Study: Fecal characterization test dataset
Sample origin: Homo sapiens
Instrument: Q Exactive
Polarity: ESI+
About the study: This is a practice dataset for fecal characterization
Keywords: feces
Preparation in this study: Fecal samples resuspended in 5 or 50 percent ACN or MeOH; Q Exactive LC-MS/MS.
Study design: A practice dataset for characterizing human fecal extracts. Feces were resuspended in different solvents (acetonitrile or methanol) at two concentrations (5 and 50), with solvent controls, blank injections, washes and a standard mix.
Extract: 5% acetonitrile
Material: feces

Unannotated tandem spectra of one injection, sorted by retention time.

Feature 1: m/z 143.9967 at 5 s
122.019 / 26, 120.981 / 9, 120.023 / 24, 102.970 / 23, 97.008 / 9, 84.960 / 100

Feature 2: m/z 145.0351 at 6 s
122.019 / 100, 121.966 / 9, 102.970 / 7, 97.008 / 10, 84.960 / 30

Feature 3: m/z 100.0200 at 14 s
95.019 / 22, 84.081 / 6, 83.014 / 6, 82.014 / 85, 78.009 / 8, 77.008 / 100, 59.999 / 9, 58.998 / 100, 58.954 / 20

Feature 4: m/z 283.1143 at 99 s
283.115 / 100, 265.143 / 4, 265.021 / 22, 264.017 / 41, 257.056 / 3, 256.050 / 5, 238.039 / 7, 225.076 / 7, 221.151 / 7, 177.067 / 4, 170.042 / 12, 125.934 / 3, 93.130 / 3, 70.065 / 7

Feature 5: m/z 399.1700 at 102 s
399.172 / 67, 287.093 / 3, 286.089 / 100, 242.064 / 7, 209.004 / 4, 196.061 / 3, 178.050 / 8, 150.055 / 8, 70.065 / 10

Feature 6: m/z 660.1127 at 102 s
471.072 / 5, 454.063 / 10, 453.060 / 87, 300.039 / 4, 283.031 / 5, 282.028 / 100, 265.020 / 5, 264.018 / 98, 256.050 / 8, 246.006 / 6, 238.038 / 9

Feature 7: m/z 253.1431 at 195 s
253.140 / 54, 235.133 / 41, 217.122 / 99, 199.111 / 49, 193.122 / 43, 189.128 / 42, 171.117 / 29, 147.117 / 37, 139.075 / 32, 121.065 / 100, 109.065 / 42, 95.085 / 33, 93.070 / 39, 81.070 / 52

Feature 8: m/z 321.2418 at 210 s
321.245 / 61, 303.231 / 35, 166.086 / 39, 148.076 / 38, 123.117 / 82, 121.101 / 48, 111.080 / 54, 109.101 / 71, 109.065 / 52, 107.085 / 55, 95.086 / 100, 93.070 / 42, 81.070 / 84, 69.070 / 39

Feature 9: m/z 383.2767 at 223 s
383.277 / 100, 365.194 / 3, 302.158 / 11, 301.154 / 73, 273.160 / 7, 237.159 / 8, 235.143 / 6, 220.133 / 5, 218.118 / 7, 148.047 / 3, 147.044 / 44, 115.087 / 3, 72.081 / 10, 70.065 / 3

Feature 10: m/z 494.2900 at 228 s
494.294 / 30, 431.296 / 13, 430.295 / 100, 429.283 / 8, 369.243 / 7, 369.143 / 6, 351.231 / 12, 325.152 / 5, 323.237 / 5, 202.084 / 79, 184.074 / 9, 147.065 / 6, 108.048 / 86

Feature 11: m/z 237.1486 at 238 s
237.145 / 82, 219.138 / 21, 191.143 / 17, 181.086 / 100, 177.128 / 43, 135.080 / 73, 121.101 / 17, 109.101 / 28, 109.065 / 19, 107.085 / 24, 107.049 / 23, 95.085 / 44, 93.070 / 27, 81.070 / 35

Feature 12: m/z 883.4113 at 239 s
617.248 / 9, 439.186 / 20, 422.160 / 13, 324.094 / 8, 323.091 / 100, 315.133 / 16, 298.107 / 16, 291.065 / 15, 267.169 / 4, 256.060 / 15, 250.144 / 12, 201.055 / 13, 137.060 / 24, 72.081 / 12

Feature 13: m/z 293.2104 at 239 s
293.208 / 65, 275.199 / 26, 177.127 / 15, 163.112 / 13, 151.112 / 100, 149.096 / 13, 137.060 / 20, 109.101 / 13, 107.085 / 13, 95.086 / 21, 95.049 / 33, 93.070 / 19, 81.070 / 18, 71.086 / 13

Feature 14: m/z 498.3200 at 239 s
498.322 / 4, 480.315 / 18, 462.303 / 10, 444.291 / 4, 434.327 / 28, 417.319 / 8, 416.315 / 52, 398.305 / 17, 380.295 / 4, 337.251 / 5, 108.048 / 100, 107.086 / 8, 90.037 / 16, 84.081 / 4

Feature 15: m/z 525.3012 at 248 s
525.302 / 76, 463.301 / 3, 364.252 / 3, 363.297 / 3, 363.251 / 100, 345.240 / 4, 185.042 / 19, 184.073 / 4, 134.045 / 5, 127.032 / 4, 110.071 / 4, 109.101 / 3, 93.070 / 4, 84.081 / 5

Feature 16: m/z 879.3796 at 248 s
439.186 / 15, 422.159 / 3, 411.190 / 5, 323.091 / 28, 291.064 / 7, 248.127 / 5, 178.058 / 5, 177.055 / 100, 145.028 / 23, 72.081 / 4

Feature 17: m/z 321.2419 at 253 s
321.245 / 50, 277.195 / 63, 213.127 / 89, 195.117 / 48, 169.101 / 67, 123.117 / 60, 121.101 / 56, 109.101 / 62, 109.065 / 54, 107.085 / 45, 95.085 / 100, 95.049 / 63, 93.070 / 48, 81.070 / 88

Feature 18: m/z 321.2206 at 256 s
321.219 / 100, 303.206 / 23, 277.195 / 45, 239.143 / 42, 213.127 / 64, 195.117 / 36, 169.101 / 43, 123.117 / 21, 121.101 / 19, 119.085 / 16, 109.101 / 25, 107.085 / 23, 95.086 / 36, 81.070 / 28

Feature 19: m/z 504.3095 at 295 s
504.311 / 100, 487.312 / 1, 441.318 / 3, 440.313 / 25, 427.191 / 1, 371.258 / 1, 341.244 / 2, 161.094 / 1, 122.057 / 9, 107.085 / 1, 105.070 / 1, 95.085 / 1, 93.070 / 1, 84.081 / 1

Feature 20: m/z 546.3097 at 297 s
546.315 / 9, 466.352 / 22, 414.309 / 9, 413.304 / 100, 396.297 / 4, 395.294 / 39, 377.282 / 5, 225.110 / 3, 211.147 / 4, 145.102 / 4, 140.069 / 4, 109.101 / 3, 95.085 / 4, 81.070 / 3

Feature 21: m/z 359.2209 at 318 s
359.218 / 100, 341.210 / 19, 191.067 / 8, 162.136 / 7, 161.133 / 8, 135.117 / 8, 121.101 / 11, 109.101 / 9, 107.085 / 9, 105.070 / 7, 97.101 / 7, 95.085 / 14, 81.070 / 12, 67.055 / 8

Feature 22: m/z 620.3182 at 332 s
620.318 / 13, 413.266 / 13, 231.046 / 4, 230.042 / 100

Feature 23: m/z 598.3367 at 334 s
355.263 / 28, 208.060 / 91, 190.050 / 43, 162.055 / 100, 146.060 / 34

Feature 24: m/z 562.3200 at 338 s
356.268 / 8, 355.263 / 55, 285.710 / 5, 282.345 / 5, 272.891 / 5, 266.990 / 5, 209.132 / 8, 208.060 / 40, 190.050 / 32, 185.132 / 8, 162.055 / 100, 119.086 / 7

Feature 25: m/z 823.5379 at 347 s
637.239 / 9, 514.150 / 7, 464.840 / 8, 449.256 / 100, 448.245 / 42, 447.240 / 33, 432.253 / 12, 431.247 / 55, 429.232 / 12, 413.235 / 40, 397.764 / 7, 203.067 / 7, 179.081 / 7, 168.204 / 7

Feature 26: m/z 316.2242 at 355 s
316.225 / 100, 299.197 / 4, 236.883 / 4, 201.127 / 12, 173.095 / 3, 145.101 / 3, 133.101 / 4, 93.070 / 3

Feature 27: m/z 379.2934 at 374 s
379.291 / 100, 355.309 / 4, 226.022 / 8, 156.161 / 4, 120.031 / 3, 72.081 / 4, 67.054 / 3

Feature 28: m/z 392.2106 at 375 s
392.211 / 5, 370.198 / 5, 369.195 / 100, 352.188 / 12, 351.185 / 84, 333.174 / 5, 326.208 / 4, 325.205 / 52, 320.222 / 3, 318.361 / 3, 311.187 / 5, 307.195 / 18

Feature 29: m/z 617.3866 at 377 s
617.388 / 100, 546.678 / 6, 525.340 / 13, 488.693 / 9, 277.089 / 100, 102.009 / 5, 75.003 / 6, 58.039 / 5

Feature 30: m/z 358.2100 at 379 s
358.205 / 6, 353.199 / 14, 336.193 / 8, 335.189 / 100, 317.178 / 41, 56.965 / 5

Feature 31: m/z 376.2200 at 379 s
353.199 / 20, 352.164 / 4, 336.193 / 12, 335.188 / 100, 335.152 / 19, 334.154 / 17, 332.138 / 3, 317.179 / 49, 189.006 / 6, 123.045 / 4

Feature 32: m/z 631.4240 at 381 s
358.206 / 4, 353.200 / 18, 336.192 / 10, 335.189 / 100, 318.182 / 4, 317.178 / 42

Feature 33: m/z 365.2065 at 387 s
365.206 / 100, 347.259 / 15, 347.198 / 10, 217.994 / 7, 138.054 / 7, 62.982 / 29, 57.070 / 7, 50.906 / 5

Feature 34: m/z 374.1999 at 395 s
374.199 / 6, 369.194 / 27, 352.187 / 10, 351.184 / 100, 334.176 / 5, 333.173 / 56, 106.050 / 7

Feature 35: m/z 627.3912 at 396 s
369.193 / 13, 351.185 / 100, 333.175 / 52, 319.708 / 7, 317.286 / 6, 130.083 / 6, 69.902 / 5

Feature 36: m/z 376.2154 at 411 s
376.218 / 4, 371.212 / 5, 354.203 / 11, 353.200 / 100, 336.191 / 5, 335.189 / 97, 253.111 / 16, 213.080 / 3

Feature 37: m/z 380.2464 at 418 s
358.234 / 3, 357.231 / 52, 356.196 / 4, 340.223 / 8, 339.220 / 100, 339.180 / 4, 322.215 / 6, 321.209 / 54

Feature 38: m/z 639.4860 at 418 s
639.487 / 7, 380.248 / 3, 375.242 / 6, 358.234 / 7, 357.231 / 64, 340.225 / 9, 339.221 / 100, 321.210 / 47

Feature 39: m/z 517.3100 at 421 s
471.299 / 49, 397.263 / 11, 379.251 / 96, 330.236 / 7, 323.226 / 62, 250.097 / 6, 167.023 / 15, 149.012 / 100, 131.002 / 47, 56.965 / 15

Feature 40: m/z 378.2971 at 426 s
378.297 / 100, 346.310 / 3, 226.021 / 11, 70.065 / 11, 60.029 / 2, 51.937 / 2

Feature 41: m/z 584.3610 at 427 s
579.356 / 7, 562.345 / 13, 561.345 / 100, 543.334 / 20, 188.858 / 4, 165.055 / 4, 84.959 / 14, 61.035 / 3

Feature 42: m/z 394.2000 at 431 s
375.291 / 26, 372.191 / 14, 371.188 / 100, 369.175 / 5, 363.156 / 3, 353.176 / 34, 351.163 / 10, 148.849 / 3, 137.060 / 3, 124.048 / 4, 123.044 / 62, 95.085 / 4, 81.070 / 4

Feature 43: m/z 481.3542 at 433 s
400.379 / 9, 375.829 / 9, 317.244 / 17, 311.078 / 9, 282.687 / 9, 170.149 / 10, 115.037 / 100, 84.034 / 9

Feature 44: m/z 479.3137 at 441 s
479.313 / 100, 395.257 / 15, 343.221 / 3, 327.192 / 4, 308.331 / 3, 83.947 / 2, 57.968 / 2

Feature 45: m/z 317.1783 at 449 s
129.151 / 92, 77.031 / 74, 75.024 / 100

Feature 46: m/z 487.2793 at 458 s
487.277 / 100, 337.210 / 31, 198.128 / 7, 141.108 / 7

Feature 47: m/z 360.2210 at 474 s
360.220 / 6, 338.207 / 10, 337.205 / 100, 320.197 / 11, 319.194 / 95, 264.788 / 4, 56.965 / 3

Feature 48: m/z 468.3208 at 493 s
468.321 / 100, 320.264 / 3, 319.260 / 18, 214.093 / 1, 213.089 / 4, 173.057 / 3, 172.050 / 7

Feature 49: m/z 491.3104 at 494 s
491.311 / 100, 478.010 / 3, 379.165 / 3, 341.243 / 34, 324.892 / 3, 278.985 / 3, 90.977 / 16, 57.070 / 4

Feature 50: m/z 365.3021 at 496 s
365.302 / 100, 356.277 / 7, 221.224 / 7, 186.075 / 12, 138.055 / 13, 128.976 / 7, 126.055 / 7, 75.079 / 7, 73.903 / 6

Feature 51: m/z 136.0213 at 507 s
136.022 / 100, 118.065 / 3, 111.968 / 2, 109.076 / 4, 107.086 / 2, 107.049 / 2, 95.060 / 3, 94.065 / 2, 54.936 / 1

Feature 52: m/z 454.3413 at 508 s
454.341 / 100, 305.281 / 12, 234.223 / 1, 213.089 / 3, 174.065 / 1, 172.049 / 14, 170.161 / 1, 132.986 / 1

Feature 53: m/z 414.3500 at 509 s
414.349 / 42, 205.123 / 7, 191.106 / 32, 177.091 / 4, 165.091 / 8, 152.080 / 7, 151.075 / 100, 150.067 / 17, 91.912 / 7

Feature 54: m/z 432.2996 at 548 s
432.300 / 100, 405.007 / 3, 337.789 / 3, 302.871 / 3, 234.993 / 3, 222.132 / 3, 172.050 / 10, 68.916 / 2

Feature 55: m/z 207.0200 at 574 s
184.001 / 10, 165.991 / 7, 156.991 / 6, 133.975 / 35, 116.972 / 7, 115.964 / 100

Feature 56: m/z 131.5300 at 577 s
117.960 / 6, 116.972 / 6, 115.964 / 26, 111.020 / 5, 106.015 / 3, 98.007 / 13, 97.010 / 64, 91.054 / 3, 89.002 / 23, 88.004 / 100

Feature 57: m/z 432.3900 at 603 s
432.388 / 33, 266.742 / 4, 222.967 / 3, 210.817 / 4, 206.126 / 6, 167.097 / 7, 166.095 / 60, 165.091 / 100, 164.084 / 36, 120.121 / 5, 91.912 / 5

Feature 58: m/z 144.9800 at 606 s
121.966 / 100, 103.955 / 12, 62.929 / 17

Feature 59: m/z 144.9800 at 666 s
144.982 / 6, 121.966 / 100, 103.956 / 11, 62.929 / 23

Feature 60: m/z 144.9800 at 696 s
144.982 / 6, 121.966 / 100, 103.955 / 10, 62.929 / 20

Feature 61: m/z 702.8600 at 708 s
362.926 / 11, 226.951 / 100, 158.964 / 59, 90.977 / 49

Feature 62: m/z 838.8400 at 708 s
430.912 / 4, 362.926 / 15, 226.952 / 100, 158.964 / 50, 90.977 / 39

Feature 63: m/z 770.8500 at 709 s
362.927 / 12, 226.951 / 100, 158.964 / 58, 90.977 / 46

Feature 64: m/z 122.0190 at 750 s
122.019 / 100, 116.966 / 2, 105.034 / 2, 104.008 / 2, 102.970 / 9, 99.003 / 3, 97.008 / 26, 95.049 / 3, 85.963 / 3, 84.960 / 27, 78.997 / 4, 62.929 / 14, 51.055 / 1
